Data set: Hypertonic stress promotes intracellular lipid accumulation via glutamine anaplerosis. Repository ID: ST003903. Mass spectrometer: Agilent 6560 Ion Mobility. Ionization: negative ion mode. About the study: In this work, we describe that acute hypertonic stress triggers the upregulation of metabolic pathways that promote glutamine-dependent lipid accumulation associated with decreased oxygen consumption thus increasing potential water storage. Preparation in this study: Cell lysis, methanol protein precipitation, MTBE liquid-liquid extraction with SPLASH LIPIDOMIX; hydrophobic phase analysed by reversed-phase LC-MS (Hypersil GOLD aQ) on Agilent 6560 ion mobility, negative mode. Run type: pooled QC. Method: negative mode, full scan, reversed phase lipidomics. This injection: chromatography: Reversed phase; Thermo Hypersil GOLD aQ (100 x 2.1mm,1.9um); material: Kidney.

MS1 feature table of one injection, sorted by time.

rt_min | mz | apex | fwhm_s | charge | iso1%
18.74 | 845.0502 | 1.2e4 | 445 | - | -
18.75 | 345.0076 | 1.6e4 | 146 | - | -
18.77 | 267.0054 | 1.1e4 | 16 | - | -
18.77 | 265.0089 | 1.1e4 | 23 | - | -
18.77 | 238.9944 | 8.4e3 | 27 | - | -
18.77 | 1153.0768 | 8.1e3 | 293 | - | -
18.79 | 721.0412 | 1.4e4 | 449 | - | -
18.79 | 785.0464 | 1.3e4 | 438 | - | -
18.79 | 1059.0654 | 1.0e4 | 386 | - | -
18.79 | 387.2011 | 8.1e3 | 12 | - | -
18.80 | 369.0068 | 1.6e4 | 14 | - | -
18.80 | 299.0006 | 1.6e4 | 68 | - | -
18.80 | 304.9968 | 1.5e4 | 8 | - | -
18.82 | 475.0185 | 1.5e4 | 443 | - | -
18.82 | 443.0155 | 1.5e4 | 296 | - | -
18.82 | 671.0372 | 1.4e4 | 454 | - | -
18.82 | 260.9968 | 1.1e4 | 31 | - | -
18.83 | 431.0126 | 1.6e4 | 299 | - | -
18.83 | 715.0391 | 1.4e4 | 452 | - | -
18.83 | 811.0481 | 1.3e4 | 446 | - | -
18.83 | 953.0592 | 1.1e4 | 447 | - | -
18.85 | 481.0169 | 1.5e4 | 100 | - | -
18.85 | 1079.0685 | 9.9e3 | 386 | - | -
18.85 | 1083.0701 | 9.3e3 | 383 | - | -
18.87 | 279.0014 | 1.2e4 | 180 | - | -
18.87 | 409.0080 | 1.2e4 | 5 | - | -
18.87 | 154.9931 | 8.3e3 | 12 | - | -
18.87 | 127.0399 | 8.1e3 | 13 | - | -
18.88 | 483.0181 | 1.7e4 | 118 | - | -
18.88 | 381.0076 | 1.6e4 | 294 | - | -
18.88 | 254.9877 | 1.5e4 | 20 | - | -
18.88 | 535.0219 | 1.4e4 | 272 | - | -
18.88 | 264.9959 | 1.3e4 | 7 | - | -
18.88 | 111.0450 | 8.9e3 | 84 | - | -
18.90 | 349.0056 | 1.5e4 | 260 | - | -
18.90 | 257.1750 | 9.0e3 | 10 | - | -
18.92 | 1194.9225 | 1.0e4 | 273 | - | -
18.92 | 1167.0766 | 8.0e3 | 162 | - | -
18.93 | 879.0537 | 1.2e4 | 441 | - | -
18.93 | 977.0622 | 1.1e4 | 441 | - | -
